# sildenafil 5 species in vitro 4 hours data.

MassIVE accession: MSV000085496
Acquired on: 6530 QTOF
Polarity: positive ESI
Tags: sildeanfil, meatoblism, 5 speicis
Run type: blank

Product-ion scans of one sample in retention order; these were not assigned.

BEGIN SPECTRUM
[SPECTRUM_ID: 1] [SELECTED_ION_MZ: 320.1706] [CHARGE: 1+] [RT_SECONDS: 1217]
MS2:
100.047 / 999
100.110 / 148
100.134 / 98
100.986 / 462
115.959 / 189
122.102 / 147
123.082 / 287
125.059 / 270
128.925 / 539
155.079 / 302
156.028 / 179
159.101 / 214
160.913 / 213
161.989 / 116
172.021 / 434
198.935 / 412
220.924 / 391
222.102 / 460
END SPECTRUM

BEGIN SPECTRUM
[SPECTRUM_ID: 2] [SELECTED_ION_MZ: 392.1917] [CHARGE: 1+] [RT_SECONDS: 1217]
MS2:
100.050 / 810
100.092 / 79
101.048 / 155
105.069 / 999
125.015 / 111
136.906 / 91
174.115 / 99
191.982 / 499
204.062 / 80
207.093 / 235
214.855 / 232
219.040 / 225
220.827 / 77
243.906 / 202
260.887 / 77
286.787 / 936
287.786 / 397
318.661 / 78
END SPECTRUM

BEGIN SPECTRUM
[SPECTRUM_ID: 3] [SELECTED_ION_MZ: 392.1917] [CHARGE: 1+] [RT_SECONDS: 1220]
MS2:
100.046 / 999
101.056 / 102
110.955 / 76
128.967 / 119
136.063 / 426
136.098 / 70
149.028 / 136
150.051 / 433
156.094 / 376
172.857 / 96
202.068 / 83
214.857 / 393
214.904 / 96
227.179 / 226
241.048 / 212
274.831 / 294
293.822 / 150
320.793 / 118
END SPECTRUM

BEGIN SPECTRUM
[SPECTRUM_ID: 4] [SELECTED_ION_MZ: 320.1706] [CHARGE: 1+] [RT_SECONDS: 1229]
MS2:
100.046 / 999
100.100 / 133
100.927 / 100
101.018 / 72
101.061 / 224
110.083 / 86
110.101 / 115
117.003 / 179
128.867 / 92
132.972 / 568
144.919 / 150
172.908 / 161
189.927 / 99
198.924 / 421
202.908 / 309
214.870 / 91
220.913 / 92
232.876 / 73
END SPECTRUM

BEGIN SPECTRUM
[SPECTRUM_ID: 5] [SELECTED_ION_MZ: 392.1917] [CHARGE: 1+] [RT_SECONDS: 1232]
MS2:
100.051 / 183
102.093 / 999
105.069 / 258
119.082 / 748
120.080 / 259
141.059 / 355
161.046 / 95
169.080 / 256
171.123 / 186
187.025 / 148
218.892 / 145
232.877 / 126
236.970 / 374
241.093 / 217
242.033 / 148
262.896 / 469
273.850 / 135
286.787 / 156
END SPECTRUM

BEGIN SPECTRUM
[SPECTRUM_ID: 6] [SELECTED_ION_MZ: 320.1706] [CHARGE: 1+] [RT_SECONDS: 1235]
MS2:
100.047 / 999
112.963 / 719
125.060 / 854
136.924 / 97
140.958 / 908
144.082 / 665
170.122 / 98
170.144 / 98
172.907 / 195
194.887 / 86
200.113 / 150
202.908 / 504
220.904 / 193
245.130 / 195
251.018 / 204
259.136 / 168
290.750 / 145
290.804 / 75
END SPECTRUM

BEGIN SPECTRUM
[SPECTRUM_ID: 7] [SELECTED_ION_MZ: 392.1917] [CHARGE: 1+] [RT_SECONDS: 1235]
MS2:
100.050 / 999
108.045 / 125
111.081 / 135
134.889 / 355
136.931 / 177
157.062 / 119
157.159 / 121
172.865 / 131
172.900 / 77
187.054 / 160
205.053 / 87
210.845 / 77
232.872 / 59
264.091 / 141
273.848 / 95
289.083 / 66
316.818 / 167
322.834 / 78
END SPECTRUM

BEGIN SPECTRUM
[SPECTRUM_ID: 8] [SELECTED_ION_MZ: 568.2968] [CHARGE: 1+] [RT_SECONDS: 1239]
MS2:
100.047 / 569
100.117 / 87
102.064 / 127
125.054 / 999
125.108 / 132
126.060 / 467
133.093 / 142
157.111 / 273
160.030 / 67
178.132 / 255
220.104 / 101
275.136 / 80
275.182 / 57
378.934 / 56
394.786 / 110
436.723 / 207
466.188 / 166
473.131 / 72
END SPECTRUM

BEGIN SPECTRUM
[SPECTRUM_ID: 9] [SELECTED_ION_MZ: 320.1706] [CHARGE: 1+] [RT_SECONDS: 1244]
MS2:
100.047 / 999
107.085 / 160
107.109 / 94
120.938 / 105
120.985 / 123
125.059 / 178
126.064 / 31
128.940 / 75
144.953 / 35
148.952 / 108
153.053 / 50
169.918 / 50
172.025 / 39
198.093 / 152
198.158 / 37
202.913 / 445
223.817 / 96
278.735 / 42
END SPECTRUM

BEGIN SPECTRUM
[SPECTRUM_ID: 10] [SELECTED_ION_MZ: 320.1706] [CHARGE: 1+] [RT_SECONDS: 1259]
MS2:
100.048 / 999
100.094 / 100
101.045 / 143
116.927 / 111
121.059 / 564
125.059 / 106
130.870 / 250
132.934 / 100
135.128 / 130
142.001 / 550
152.901 / 473
159.016 / 331
180.926 / 170
184.891 / 150
196.962 / 228
202.901 / 151
202.926 / 95
256.823 / 103
END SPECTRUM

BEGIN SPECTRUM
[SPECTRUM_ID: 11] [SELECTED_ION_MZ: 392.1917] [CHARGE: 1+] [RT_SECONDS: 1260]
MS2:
100.046 / 999
119.029 / 304
136.926 / 92
141.880 / 112
147.063 / 99
150.052 / 144
170.903 / 333
172.941 / 239
178.050 / 98
181.086 / 248
232.866 / 131
233.066 / 134
240.120 / 136
243.134 / 247
253.040 / 270
271.869 / 140
274.830 / 146
363.928 / 59
END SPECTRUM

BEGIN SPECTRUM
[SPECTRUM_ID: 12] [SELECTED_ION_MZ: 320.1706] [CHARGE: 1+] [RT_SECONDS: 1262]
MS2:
100.051 / 999
101.058 / 331
108.965 / 88
112.966 / 85
118.069 / 63
120.955 / 419
138.092 / 61
145.018 / 252
150.958 / 856
164.911 / 741
186.057 / 514
186.097 / 89
202.908 / 522
203.092 / 228
241.117 / 63
262.842 / 261
305.115 / 110
305.153 / 105
END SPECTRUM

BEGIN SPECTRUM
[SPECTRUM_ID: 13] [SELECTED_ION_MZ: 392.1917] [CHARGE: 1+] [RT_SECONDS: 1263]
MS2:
100.044 / 999
101.046 / 99
118.075 / 155
122.089 / 136
135.081 / 44
136.929 / 168
140.907 / 136
146.109 / 192
202.990 / 93
213.858 / 71
216.890 / 340
216.991 / 56
225.825 / 452
249.102 / 113
259.152 / 62
288.941 / 82
291.842 / 74
328.867 / 44
END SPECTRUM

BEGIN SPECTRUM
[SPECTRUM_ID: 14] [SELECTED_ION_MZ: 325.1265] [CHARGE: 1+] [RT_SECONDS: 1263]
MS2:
113.056 / 999
113.108 / 158
121.071 / 746
164.888 / 65
165.096 / 440
165.176 / 54
170.915 / 719
175.159 / 53
179.093 / 148
204.103 / 340
214.851 / 332
220.908 / 267
263.317 / 55
265.088 / 260
265.149 / 63
END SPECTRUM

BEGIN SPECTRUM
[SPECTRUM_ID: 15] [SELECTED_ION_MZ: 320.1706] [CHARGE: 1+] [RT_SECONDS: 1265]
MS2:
100.047 / 999
100.113 / 70
100.997 / 133
101.022 / 68
111.061 / 406
129.082 / 57
130.837 / 66
134.889 / 404
142.001 / 189
142.918 / 58
145.088 / 155
157.096 / 113
168.073 / 216
172.105 / 603
173.964 / 66
202.908 / 198
214.998 / 113
317.325 / 61
END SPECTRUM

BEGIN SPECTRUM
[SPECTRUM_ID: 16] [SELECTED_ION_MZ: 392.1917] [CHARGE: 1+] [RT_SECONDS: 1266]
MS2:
100.050 / 999
101.052 / 289
102.053 / 354
102.125 / 37
107.085 / 281
115.077 / 184
123.065 / 42
133.139 / 63
137.055 / 81
189.062 / 98
207.067 / 249
240.987 / 196
253.006 / 128
263.986 / 149
286.791 / 197
308.040 / 42
314.178 / 100
334.089 / 42
END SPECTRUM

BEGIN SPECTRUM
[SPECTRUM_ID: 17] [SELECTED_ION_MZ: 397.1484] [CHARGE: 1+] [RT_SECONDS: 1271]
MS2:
108.041 / 212
112.050 / 74
136.060 / 999
147.123 / 339
151.145 / 210
170.960 / 195
207.039 / 71
213.070 / 251
214.865 / 276
220.077 / 233
226.857 / 181
232.877 / 327
240.880 / 201
257.814 / 526
267.821 / 70
300.939 / 91
310.943 / 65
388.749 / 65
END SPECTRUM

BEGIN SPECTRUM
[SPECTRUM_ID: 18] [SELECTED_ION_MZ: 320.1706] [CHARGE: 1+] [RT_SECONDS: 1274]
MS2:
100.046 / 999
100.111 / 41
114.011 / 48
114.868 / 247
136.874 / 38
147.076 / 208
152.901 / 67
154.801 / 41
159.917 / 251
160.886 / 94
162.899 / 113
164.837 / 53
194.868 / 47
195.125 / 31
198.981 / 53
218.998 / 100
226.926 / 49
233.160 / 153
END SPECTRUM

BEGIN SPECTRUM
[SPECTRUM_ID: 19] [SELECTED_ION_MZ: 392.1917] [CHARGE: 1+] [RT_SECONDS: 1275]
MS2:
100.045 / 999
100.107 / 75
101.052 / 193
161.963 / 207
171.034 / 164
198.144 / 45
199.773 / 36
200.915 / 109
201.143 / 37
205.066 / 37
206.922 / 236
214.868 / 92
239.126 / 124
256.826 / 308
260.891 / 195
273.777 / 85
286.806 / 101
291.847 / 180
END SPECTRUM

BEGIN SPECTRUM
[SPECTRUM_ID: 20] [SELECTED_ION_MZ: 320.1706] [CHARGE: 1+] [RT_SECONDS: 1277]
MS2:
100.047 / 999
101.060 / 412
116.060 / 221
118.939 / 141
134.049 / 427
146.108 / 173
147.082 / 209
148.836 / 340
154.901 / 87
154.932 / 67
180.974 / 94
187.118 / 195
188.863 / 140
210.863 / 65
214.857 / 67
230.869 / 409
249.137 / 59
282.070 / 46
END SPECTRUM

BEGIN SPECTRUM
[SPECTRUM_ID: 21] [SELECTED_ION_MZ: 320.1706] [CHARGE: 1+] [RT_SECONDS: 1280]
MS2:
100.047 / 690
101.068 / 165
108.887 / 161
110.996 / 428
112.920 / 95
123.080 / 124
143.035 / 197
160.930 / 785
161.997 / 97
162.018 / 79
168.021 / 567
172.963 / 171
184.907 / 97
198.958 / 193
201.076 / 373
201.934 / 999
202.907 / 587
258.916 / 463
END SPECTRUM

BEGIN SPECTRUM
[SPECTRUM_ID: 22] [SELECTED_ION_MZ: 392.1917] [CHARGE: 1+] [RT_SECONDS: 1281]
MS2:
100.052 / 999
105.067 / 124
111.042 / 657
149.095 / 200
152.082 / 363
167.076 / 358
172.928 / 473
190.014 / 116
201.013 / 181
212.862 / 148
216.927 / 297
218.957 / 166
232.899 / 329
239.102 / 375
272.835 / 324
287.796 / 148
368.011 / 177
374.024 / 148
END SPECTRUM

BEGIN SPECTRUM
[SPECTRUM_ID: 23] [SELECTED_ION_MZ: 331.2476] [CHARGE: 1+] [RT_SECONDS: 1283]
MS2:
103.063 / 332
105.069 / 999
105.135 / 48
107.085 / 431
107.894 / 91
113.130 / 52
119.107 / 55
140.918 / 229
145.105 / 340
172.854 / 549
182.962 / 146
193.066 / 52
214.855 / 601
215.869 / 321
221.032 / 52
232.865 / 309
256.826 / 263
275.726 / 52
END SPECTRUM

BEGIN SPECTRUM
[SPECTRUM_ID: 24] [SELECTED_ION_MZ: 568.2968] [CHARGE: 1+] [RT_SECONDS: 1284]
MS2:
100.048 / 999
117.054 / 523
128.116 / 143
135.040 / 205
135.079 / 137
180.964 / 215
245.156 / 98
277.344 / 310
286.063 / 348
291.166 / 117
344.823 / 617
344.985 / 72
350.891 / 63
360.168 / 291
389.122 / 64
431.817 / 63
507.244 / 87
507.278 / 54
END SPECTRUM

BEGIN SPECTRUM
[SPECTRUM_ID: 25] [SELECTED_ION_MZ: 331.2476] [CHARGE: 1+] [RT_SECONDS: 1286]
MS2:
105.068 / 229
107.084 / 865
109.100 / 525
111.077 / 999
112.895 / 668
117.067 / 316
119.082 / 500
122.971 / 308
134.889 / 409
139.038 / 264
140.917 / 893
164.866 / 398
170.101 / 250
172.851 / 429
181.075 / 568
198.060 / 330
201.095 / 409
214.861 / 299
END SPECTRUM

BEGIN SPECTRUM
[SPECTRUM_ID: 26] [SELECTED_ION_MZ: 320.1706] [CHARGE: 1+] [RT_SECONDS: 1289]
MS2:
100.045 / 999
105.064 / 95
108.046 / 259
111.005 / 159
117.936 / 189
119.086 / 158
120.055 / 90
125.061 / 86
131.088 / 88
138.943 / 175
174.085 / 59
184.921 / 128
187.091 / 81
188.900 / 116
195.823 / 53
198.938 / 78
202.913 / 209
220.921 / 50
END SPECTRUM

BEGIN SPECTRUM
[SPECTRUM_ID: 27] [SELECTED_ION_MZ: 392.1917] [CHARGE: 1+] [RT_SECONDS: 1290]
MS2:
100.047 / 999
106.061 / 631
109.095 / 231
117.068 / 210
119.083 / 213
125.056 / 252
147.078 / 480
173.852 / 217
188.915 / 570
188.961 / 97
200.870 / 341
211.227 / 74
232.890 / 283
268.203 / 70
270.100 / 218
290.811 / 128
292.840 / 67
320.180 / 77
END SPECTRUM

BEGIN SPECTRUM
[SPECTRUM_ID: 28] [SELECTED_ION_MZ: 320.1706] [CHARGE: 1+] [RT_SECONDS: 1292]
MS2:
100.047 / 999
101.947 / 70
123.021 / 52
125.055 / 130
130.988 / 113
142.976 / 72
161.860 / 70
174.919 / 81
182.915 / 179
184.884 / 264
186.909 / 362
198.928 / 101
202.916 / 61
215.876 / 90
276.021 / 116
293.242 / 63
END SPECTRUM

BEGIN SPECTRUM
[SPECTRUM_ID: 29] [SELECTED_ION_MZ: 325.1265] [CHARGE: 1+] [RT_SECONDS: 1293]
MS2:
105.071 / 105
109.060 / 181
111.003 / 330
122.094 / 999
123.028 / 265
126.092 / 304
139.079 / 125
156.088 / 94
182.914 / 519
194.041 / 163
194.876 / 98
196.912 / 279
199.096 / 389
203.170 / 227
204.910 / 213
212.874 / 346
220.874 / 202
244.880 / 463
END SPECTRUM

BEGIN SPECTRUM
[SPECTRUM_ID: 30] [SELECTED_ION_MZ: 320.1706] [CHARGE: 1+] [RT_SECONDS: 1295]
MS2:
100.046 / 999
101.059 / 76
105.074 / 72
111.044 / 140
131.913 / 33
138.916 / 189
143.952 / 34
147.106 / 34
147.897 / 92
150.031 / 43
155.079 / 34
161.907 / 135
166.903 / 62
167.073 / 57
184.041 / 39
202.905 / 276
205.097 / 35
212.878 / 38
END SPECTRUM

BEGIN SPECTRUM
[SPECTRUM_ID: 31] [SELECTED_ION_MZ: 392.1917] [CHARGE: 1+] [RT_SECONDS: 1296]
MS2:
100.049 / 999
121.064 / 213
128.058 / 55
129.948 / 37
136.066 / 341
136.923 / 394
147.068 / 360
150.050 / 133
159.077 / 107
163.074 / 74
193.107 / 143
196.081 / 73
205.885 / 38
241.217 / 42
242.124 / 119
296.681 / 38
303.920 / 117
305.171 / 72
END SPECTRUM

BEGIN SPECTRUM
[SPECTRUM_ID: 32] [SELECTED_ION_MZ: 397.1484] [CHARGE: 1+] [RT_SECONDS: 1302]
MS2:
108.082 / 248
112.998 / 120
125.997 / 999
126.127 / 102
152.063 / 150
152.896 / 95
157.022 / 334
161.087 / 110
165.052 / 342
168.871 / 111
188.924 / 342
227.041 / 275
232.865 / 113
237.038 / 757
259.949 / 380
280.894 / 432
288.896 / 565
299.811 / 279
END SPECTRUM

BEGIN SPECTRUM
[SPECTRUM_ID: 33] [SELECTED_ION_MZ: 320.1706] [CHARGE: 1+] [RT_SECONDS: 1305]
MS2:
100.047 / 999
101.061 / 332
102.981 / 275
113.052 / 123
125.053 / 99
130.067 / 208
135.100 / 196
141.063 / 123
142.937 / 250
146.935 / 198
155.097 / 245
159.113 / 261
172.906 / 309
175.111 / 236
184.903 / 243
202.903 / 581
237.968 / 175
293.164 / 109
END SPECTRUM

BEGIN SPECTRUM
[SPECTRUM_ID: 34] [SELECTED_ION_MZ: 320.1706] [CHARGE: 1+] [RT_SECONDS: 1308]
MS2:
100.047 / 999
101.044 / 673
101.110 / 43
109.029 / 181
109.096 / 140
115.975 / 67
119.086 / 98
129.982 / 39
160.900 / 56
170.888 / 229
187.992 / 43
194.957 / 173
213.857 / 49
220.928 / 130
229.047 / 102
235.149 / 165
276.348 / 49
276.904 / 282
END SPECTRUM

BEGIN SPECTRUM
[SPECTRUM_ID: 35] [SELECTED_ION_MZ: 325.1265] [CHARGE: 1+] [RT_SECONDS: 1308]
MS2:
100.950 / 393
128.940 / 281
137.089 / 317
148.978 / 322
152.902 / 478
157.949 / 414
164.871 / 999
168.086 / 464
193.898 / 128
194.875 / 121
202.917 / 939
212.885 / 549
212.935 / 137
213.122 / 519
222.911 / 762
250.136 / 529
291.823 / 239
317.098 / 86
END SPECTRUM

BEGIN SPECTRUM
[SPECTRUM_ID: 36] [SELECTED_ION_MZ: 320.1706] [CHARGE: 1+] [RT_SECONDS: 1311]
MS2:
100.047 / 999
110.972 / 180
113.912 / 27
116.916 / 115
119.088 / 102
136.042 / 65
138.964 / 121
172.077 / 87
174.976 / 24
176.070 / 84
178.943 / 51
182.923 / 124
182.988 / 27
188.915 / 178
232.096 / 127
232.184 / 32
255.294 / 24
274.267 / 27
END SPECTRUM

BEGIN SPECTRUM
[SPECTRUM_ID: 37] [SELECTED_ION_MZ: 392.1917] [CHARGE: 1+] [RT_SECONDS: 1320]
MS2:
100.051 / 999
108.043 / 94
108.087 / 37
111.084 / 256
111.125 / 71
115.005 / 240
119.048 / 41
123.028 / 73
123.060 / 65
133.100 / 346
143.014 / 41
210.865 / 146
231.864 / 59
232.868 / 153
245.094 / 86
268.836 / 84
278.101 / 61
336.689 / 33
END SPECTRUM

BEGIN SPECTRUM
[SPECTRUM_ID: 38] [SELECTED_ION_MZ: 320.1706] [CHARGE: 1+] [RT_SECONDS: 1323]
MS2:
100.048 / 999
112.114 / 139
115.073 / 156
118.953 / 148
123.048 / 168
127.888 / 30
131.095 / 30
137.027 / 224
139.961 / 30
147.177 / 30
154.083 / 64
170.088 / 283
178.212 / 26
188.922 / 210
201.134 / 39
202.904 / 104
223.969 / 30
282.703 / 30
END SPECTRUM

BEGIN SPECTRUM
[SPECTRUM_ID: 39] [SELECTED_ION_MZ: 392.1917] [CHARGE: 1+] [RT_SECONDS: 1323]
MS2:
100.047 / 999
108.043 / 359
129.980 / 311
136.052 / 478
143.895 / 66
153.087 / 285
163.064 / 33
189.857 / 330
192.142 / 179
199.105 / 110
204.019 / 33
231.824 / 33
249.783 / 40
253.918 / 178
289.054 / 48
313.988 / 55
END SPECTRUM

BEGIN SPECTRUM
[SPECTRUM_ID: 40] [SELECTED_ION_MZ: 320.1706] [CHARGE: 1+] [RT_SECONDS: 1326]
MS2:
100.047 / 999
100.890 / 44
101.097 / 63
102.046 / 43
113.963 / 173
143.081 / 38
144.911 / 107
144.954 / 49
153.955 / 96
169.871 / 39
182.908 / 108
184.921 / 134
202.911 / 82
222.870 / 94
228.880 / 68
256.825 / 173
285.983 / 31
300.176 / 31
END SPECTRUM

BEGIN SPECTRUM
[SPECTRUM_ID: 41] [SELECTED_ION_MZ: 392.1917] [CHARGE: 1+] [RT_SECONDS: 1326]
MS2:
100.046 / 999
101.045 / 669
101.063 / 585
101.969 / 63
121.096 / 379
158.072 / 57
161.059 / 238
161.119 / 233
192.113 / 127
206.822 / 321
223.969 / 41
241.858 / 48
243.116 / 135
293.201 / 183
293.234 / 103
331.103 / 71
342.802 / 92
342.863 / 55
END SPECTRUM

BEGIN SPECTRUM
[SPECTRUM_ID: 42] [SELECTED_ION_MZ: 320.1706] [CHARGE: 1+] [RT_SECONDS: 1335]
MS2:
100.046 / 999
100.118 / 43
112.961 / 371
125.062 / 144
125.087 / 104
145.087 / 48
152.902 / 372
157.082 / 62
166.799 / 48
177.878 / 185
182.071 / 279
184.897 / 123
202.902 / 332
203.137 / 83
212.177 / 48
215.868 / 89
217.759 / 76
268.835 / 89
END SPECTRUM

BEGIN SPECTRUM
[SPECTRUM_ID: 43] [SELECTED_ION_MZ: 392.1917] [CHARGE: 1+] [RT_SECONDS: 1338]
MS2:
100.045 / 999
122.057 / 178
123.028 / 64
136.923 / 158
149.030 / 78
161.046 / 193
190.111 / 194
194.871 / 698
195.036 / 50
211.097 / 104
216.901 / 131
254.837 / 238
276.848 / 327
277.123 / 209
291.832 / 72
299.054 / 66
303.795 / 79
372.708 / 65
END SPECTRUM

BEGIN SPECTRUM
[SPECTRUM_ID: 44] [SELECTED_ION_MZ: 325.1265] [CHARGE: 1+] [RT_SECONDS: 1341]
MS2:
109.027 / 96
109.943 / 83
109.971 / 57
118.918 / 166
120.880 / 159
128.959 / 89
132.899 / 175
134.958 / 226
140.945 / 137
164.967 / 366
168.965 / 73
176.025 / 67
188.908 / 250
192.879 / 85
194.870 / 167
202.908 / 999
220.894 / 58
232.864 / 333
END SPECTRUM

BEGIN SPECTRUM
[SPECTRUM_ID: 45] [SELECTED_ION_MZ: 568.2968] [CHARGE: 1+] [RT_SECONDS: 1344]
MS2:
100.047 / 999
100.099 / 81
113.020 / 135
151.071 / 151
161.087 / 144
180.189 / 66
185.111 / 207
193.056 / 109
216.123 / 79
259.116 / 388
288.172 / 83
288.794 / 190
391.114 / 161
405.155 / 210
436.691 / 109
438.220 / 72
447.812 / 86
473.838 / 108
END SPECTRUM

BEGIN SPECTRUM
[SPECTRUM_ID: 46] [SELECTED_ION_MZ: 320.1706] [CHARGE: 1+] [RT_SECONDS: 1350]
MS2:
100.046 / 999
105.071 / 360
113.055 / 204
114.953 / 467
118.940 / 279
122.942 / 120
125.920 / 563
128.941 / 135
137.015 / 191
140.955 / 126
142.922 / 192
152.948 / 291
162.063 / 203
168.855 / 86
188.932 / 286
200.973 / 146
202.911 / 353
215.869 / 313
END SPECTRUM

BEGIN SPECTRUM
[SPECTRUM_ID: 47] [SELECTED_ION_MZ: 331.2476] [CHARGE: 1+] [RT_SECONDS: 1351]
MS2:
105.072 / 435
107.086 / 204
109.062 / 300
109.101 / 178
119.085 / 999
121.065 / 148
130.085 / 258
135.114 / 199
138.028 / 88
149.093 / 280
149.141 / 167
155.082 / 330
171.107 / 235
178.887 / 198
183.865 / 93
199.137 / 419
206.951 / 111
216.924 / 159
END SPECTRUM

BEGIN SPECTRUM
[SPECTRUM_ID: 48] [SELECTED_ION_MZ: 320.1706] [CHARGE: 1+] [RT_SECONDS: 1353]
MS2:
100.047 / 999
100.098 / 50
101.018 / 28
114.942 / 34
150.909 / 168
152.912 / 80
152.966 / 178
158.798 / 38
160.893 / 31
161.052 / 46
174.132 / 68
177.011 / 93
177.064 / 25
188.913 / 147
188.981 / 26
215.876 / 46
220.912 / 181
220.963 / 25
END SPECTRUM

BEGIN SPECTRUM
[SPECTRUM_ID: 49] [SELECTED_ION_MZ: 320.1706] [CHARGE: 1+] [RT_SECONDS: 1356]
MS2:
100.046 / 999
101.050 / 400
105.067 / 227
107.047 / 187
109.100 / 433
111.046 / 214
113.879 / 246
114.064 / 353
115.000 / 246
125.064 / 310
128.067 / 218
152.994 / 170
169.899 / 131
171.069 / 299
193.086 / 155
199.101 / 333
201.052 / 267
265.120 / 116
END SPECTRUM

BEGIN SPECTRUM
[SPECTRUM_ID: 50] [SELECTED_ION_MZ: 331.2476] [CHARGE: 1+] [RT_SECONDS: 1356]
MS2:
105.073 / 629
107.086 / 999
119.082 / 490
120.088 / 336
121.020 / 442
121.100 / 961
121.948 / 294
127.049 / 394
130.064 / 303
131.082 / 820
133.104 / 523
140.061 / 631
145.095 / 361
147.116 / 513
152.902 / 503
157.097 / 460
187.137 / 839
213.092 / 278
END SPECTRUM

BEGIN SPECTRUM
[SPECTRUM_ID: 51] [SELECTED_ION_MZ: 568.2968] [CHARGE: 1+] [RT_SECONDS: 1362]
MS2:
100.045 / 260
118.044 / 98
171.040 / 999
171.197 / 74
193.210 / 86
195.085 / 86
207.185 / 170
226.115 / 210
234.931 / 79
246.852 / 64
303.026 / 826
311.102 / 546
318.880 / 228
336.813 / 463
345.858 / 243
393.169 / 256
423.240 / 76
538.688 / 215
END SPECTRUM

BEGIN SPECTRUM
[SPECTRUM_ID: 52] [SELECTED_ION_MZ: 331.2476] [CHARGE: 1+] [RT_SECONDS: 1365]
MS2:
105.070 / 975
107.083 / 860
108.085 / 275
109.103 / 514
117.069 / 151
119.085 / 972
121.102 / 999
122.098 / 131
123.081 / 115
129.071 / 353
131.085 / 336
133.097 / 148
134.104 / 206
134.892 / 134
135.117 / 654
142.075 / 176
152.900 / 126
190.116 / 114
END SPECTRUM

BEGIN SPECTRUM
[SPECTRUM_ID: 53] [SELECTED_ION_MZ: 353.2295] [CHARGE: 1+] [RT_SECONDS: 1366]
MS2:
107.087 / 332
123.025 / 372
127.024 / 626
152.948 / 494
157.038 / 433
162.866 / 268
165.036 / 454
179.064 / 999
185.860 / 311
197.116 / 507
199.093 / 300
207.077 / 549
227.159 / 247
247.107 / 615
248.856 / 508
261.152 / 502
272.118 / 476
301.158 / 569
END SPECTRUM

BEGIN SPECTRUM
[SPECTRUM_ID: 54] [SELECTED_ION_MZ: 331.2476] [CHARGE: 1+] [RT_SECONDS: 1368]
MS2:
103.050 / 118
105.071 / 940
107.084 / 999
109.102 / 625
111.075 / 104
117.063 / 121
119.037 / 105
119.086 / 148
121.101 / 316
123.074 / 185
129.068 / 229
131.087 / 204
160.958 / 130
173.127 / 121
181.107 / 108
214.858 / 130
225.156 / 126
232.865 / 195
END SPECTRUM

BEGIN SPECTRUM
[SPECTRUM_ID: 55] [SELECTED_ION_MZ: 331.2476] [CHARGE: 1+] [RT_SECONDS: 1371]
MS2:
105.069 / 999
106.072 / 158
107.046 / 69
107.084 / 718
108.088 / 212
109.105 / 151
114.092 / 51
117.065 / 172
119.088 / 426
121.105 / 295
123.117 / 144
126.067 / 58
131.087 / 184
133.097 / 95
147.119 / 105
156.889 / 52
159.117 / 77
214.856 / 90
END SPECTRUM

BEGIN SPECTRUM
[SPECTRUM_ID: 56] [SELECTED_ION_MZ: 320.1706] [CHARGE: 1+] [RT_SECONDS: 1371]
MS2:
100.048 / 999
111.089 / 91
121.104 / 59
125.060 / 143
141.066 / 107
152.854 / 28
156.969 / 262
160.908 / 78
170.963 / 25
184.888 / 59
187.879 / 123
188.911 / 106
197.069 / 144
202.902 / 114
203.161 / 27
204.105 / 154
220.908 / 104
244.878 / 39
END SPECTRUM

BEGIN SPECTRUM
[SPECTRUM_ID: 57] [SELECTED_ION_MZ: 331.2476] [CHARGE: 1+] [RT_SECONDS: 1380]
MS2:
105.065 / 440
107.086 / 999
109.098 / 363
110.102 / 255
119.084 / 726
121.101 / 534
123.081 / 186
125.102 / 674
134.104 / 167
135.085 / 178
143.032 / 188
143.087 / 462
145.104 / 325
152.908 / 173
156.884 / 293
178.903 / 327
185.132 / 322
194.908 / 188
END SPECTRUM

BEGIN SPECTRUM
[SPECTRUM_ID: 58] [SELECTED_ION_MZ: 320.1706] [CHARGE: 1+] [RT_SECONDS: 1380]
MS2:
100.048 / 999
101.054 / 570
134.885 / 331
134.918 / 128
140.965 / 192
150.908 / 146
151.075 / 425
151.884 / 49
168.958 / 131
174.049 / 77
182.938 / 221
209.867 / 426
245.997 / 424
246.078 / 46
265.775 / 85
274.928 / 62
275.007 / 46
278.306 / 151
END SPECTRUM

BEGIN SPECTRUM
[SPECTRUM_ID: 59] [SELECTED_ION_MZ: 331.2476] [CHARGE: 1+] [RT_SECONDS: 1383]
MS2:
100.950 / 377
105.072 / 999
107.048 / 195
107.081 / 146
109.108 / 110
115.047 / 185
117.011 / 263
117.072 / 240
119.082 / 141
120.090 / 184
121.101 / 414
125.984 / 202
131.085 / 143
160.958 / 98
161.094 / 112
176.110 / 172
178.950 / 108
211.857 / 285
END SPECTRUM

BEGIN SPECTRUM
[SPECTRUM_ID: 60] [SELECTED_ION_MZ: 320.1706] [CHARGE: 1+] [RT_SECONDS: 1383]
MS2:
100.044 / 999
100.105 / 61
108.976 / 204
123.996 / 66
125.066 / 278
125.094 / 143
144.137 / 52
144.908 / 154
147.968 / 165
160.905 / 217
165.082 / 51
184.011 / 72
195.021 / 53
202.910 / 607
208.961 / 257
209.097 / 238
215.860 / 267
278.129 / 63
END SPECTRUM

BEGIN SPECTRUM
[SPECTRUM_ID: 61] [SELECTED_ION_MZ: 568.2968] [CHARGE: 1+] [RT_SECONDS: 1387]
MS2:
100.045 / 999
103.075 / 188
125.058 / 80
143.069 / 120
168.050 / 60
171.068 / 99
193.086 / 98
197.059 / 57
198.036 / 99
245.070 / 98
249.163 / 130
251.110 / 90
260.203 / 67
297.036 / 71
315.110 / 68
335.089 / 97
490.326 / 64
499.204 / 166
END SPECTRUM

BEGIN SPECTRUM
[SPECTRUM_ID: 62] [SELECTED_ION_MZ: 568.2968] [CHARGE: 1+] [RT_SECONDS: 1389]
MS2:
100.048 / 999
113.052 / 211
117.055 / 551
122.053 / 111
124.074 / 141
127.046 / 224
141.047 / 100
143.067 / 687
247.051 / 79
271.116 / 556
358.135 / 313
358.306 / 70
365.116 / 58
382.318 / 62
387.859 / 75
400.728 / 131
440.149 / 233
450.755 / 453
END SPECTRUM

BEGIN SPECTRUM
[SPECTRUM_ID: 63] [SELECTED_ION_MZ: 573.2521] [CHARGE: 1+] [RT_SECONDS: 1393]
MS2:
153.014 / 342
233.074 / 149
237.091 / 259
271.120 / 258
287.780 / 49
289.115 / 124
327.850 / 64
343.136 / 404
344.140 / 285
344.999 / 262
387.172 / 57
403.178 / 220
424.175 / 117
463.026 / 285
463.142 / 55
475.226 / 75
501.228 / 252
573.252 / 999
END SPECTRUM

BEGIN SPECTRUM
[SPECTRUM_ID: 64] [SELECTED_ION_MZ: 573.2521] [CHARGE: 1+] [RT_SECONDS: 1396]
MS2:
222.986 / 70
261.120 / 29
262.083 / 83
262.132 / 26
271.114 / 60
271.169 / 115
271.798 / 41
290.942 / 66
340.043 / 85
340.152 / 29
343.137 / 359
354.823 / 73
408.380 / 22
485.215 / 28
501.226 / 227
569.300 / 35
569.451 / 25
573.244 / 999
END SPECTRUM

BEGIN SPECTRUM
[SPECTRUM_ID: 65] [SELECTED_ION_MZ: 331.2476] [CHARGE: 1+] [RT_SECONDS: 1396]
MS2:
105.068 / 999
107.976 / 151
109.101 / 268
121.094 / 180
131.903 / 64
134.888 / 296
134.916 / 89
152.899 / 453
152.934 / 89
163.095 / 99
181.865 / 200
186.912 / 158
196.105 / 204
199.112 / 120
214.863 / 306
214.937 / 80
228.880 / 128
236.999 / 92
END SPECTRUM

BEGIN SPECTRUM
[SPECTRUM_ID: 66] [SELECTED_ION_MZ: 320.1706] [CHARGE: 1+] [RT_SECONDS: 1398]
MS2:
100.046 / 999
101.061 / 119
124.087 / 230
124.129 / 43
125.058 / 368
128.056 / 154
150.908 / 273
160.858 / 199
169.858 / 117
186.912 / 99
186.942 / 74
198.101 / 49
198.922 / 268
203.986 / 99
223.103 / 68
229.023 / 87
232.270 / 95
245.971 / 49
END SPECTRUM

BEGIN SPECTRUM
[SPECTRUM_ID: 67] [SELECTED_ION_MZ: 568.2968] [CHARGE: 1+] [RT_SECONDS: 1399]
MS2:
100.048 / 999
101.043 / 141
102.064 / 32
117.056 / 112
122.071 / 67
123.047 / 49
173.124 / 29
173.172 / 20
184.104 / 23
214.147 / 29
324.872 / 26
339.143 / 32
341.178 / 26
420.231 / 26
474.842 / 21
552.358 / 43
END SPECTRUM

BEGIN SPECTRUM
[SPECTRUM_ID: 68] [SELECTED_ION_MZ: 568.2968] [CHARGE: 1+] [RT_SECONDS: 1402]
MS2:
100.045 / 999
101.047 / 122
110.096 / 137
118.047 / 74
140.072 / 39
153.058 / 31
161.084 / 36
172.069 / 41
174.795 / 41
300.885 / 131
314.920 / 67
338.119 / 27
341.771 / 44
369.826 / 34
370.731 / 32
455.028 / 40
489.143 / 50
511.192 / 25
END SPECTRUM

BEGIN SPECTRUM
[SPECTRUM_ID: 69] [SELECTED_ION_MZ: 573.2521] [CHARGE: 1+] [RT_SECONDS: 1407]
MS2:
123.040 / 39
200.117 / 22
271.122 / 27
272.120 / 23
325.112 / 25
343.132 / 367
343.880 / 23
344.140 / 120
345.140 / 34
382.005 / 24
452.168 / 24
485.190 / 38
486.201 / 28
501.148 / 22
501.227 / 255
501.788 / 40
502.245 / 21
573.253 / 999
END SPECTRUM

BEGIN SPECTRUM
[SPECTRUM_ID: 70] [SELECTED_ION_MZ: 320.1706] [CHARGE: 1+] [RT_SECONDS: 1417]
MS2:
100.045 / 999
109.064 / 196
119.905 / 30
121.059 / 41
132.959 / 183
133.106 / 56
144.914 / 135
147.905 / 158
147.940 / 61
155.881 / 39
170.106 / 28
180.920 / 90
202.911 / 43
207.162 / 35
214.116 / 35
227.156 / 79
280.065 / 129
305.014 / 30
END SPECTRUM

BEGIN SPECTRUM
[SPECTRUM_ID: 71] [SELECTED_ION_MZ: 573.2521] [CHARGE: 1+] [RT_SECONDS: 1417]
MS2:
159.089 / 29
241.102 / 22
253.108 / 20
257.949 / 17
343.133 / 319
344.138 / 31
345.140 / 38
356.140 / 18
360.165 / 24
370.140 / 21
376.189 / 16
413.172 / 19
457.205 / 17
485.189 / 61
501.233 / 150
502.209 / 30
517.233 / 29
573.249 / 999
END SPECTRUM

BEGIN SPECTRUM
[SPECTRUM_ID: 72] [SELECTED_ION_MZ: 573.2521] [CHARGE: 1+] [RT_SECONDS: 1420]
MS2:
218.185 / 19
254.111 / 29
271.121 / 38
299.834 / 14
308.811 / 21
325.109 / 26
336.017 / 17
343.133 / 320
344.141 / 40
345.094 / 18
346.827 / 13
388.211 / 16
445.084 / 10
485.205 / 18
501.228 / 160
502.243 / 37
515.202 / 14
573.251 / 999
END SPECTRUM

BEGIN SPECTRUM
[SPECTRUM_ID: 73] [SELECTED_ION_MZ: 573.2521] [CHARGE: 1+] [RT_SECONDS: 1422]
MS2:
100.042 / 11
253.107 / 38
271.107 / 35
315.385 / 11
325.126 / 39
327.135 / 25
343.136 / 348
344.137 / 154
345.137 / 28
356.144 / 11
381.136 / 28
457.209 / 34
485.178 / 21
501.233 / 108
502.234 / 46
503.212 / 12
504.614 / 20
573.251 / 999
END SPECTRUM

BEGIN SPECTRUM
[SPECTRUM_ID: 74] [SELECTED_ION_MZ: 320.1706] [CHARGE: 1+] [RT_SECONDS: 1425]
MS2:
100.047 / 999
105.092 / 68
106.978 / 145
111.023 / 273
123.078 / 165
126.050 / 68
130.864 / 69
144.993 / 159
150.909 / 69
154.883 / 223
171.072 / 278
174.087 / 681
180.867 / 237
207.800 / 173
209.872 / 450
220.927 / 89
220.953 / 59
267.728 / 61
END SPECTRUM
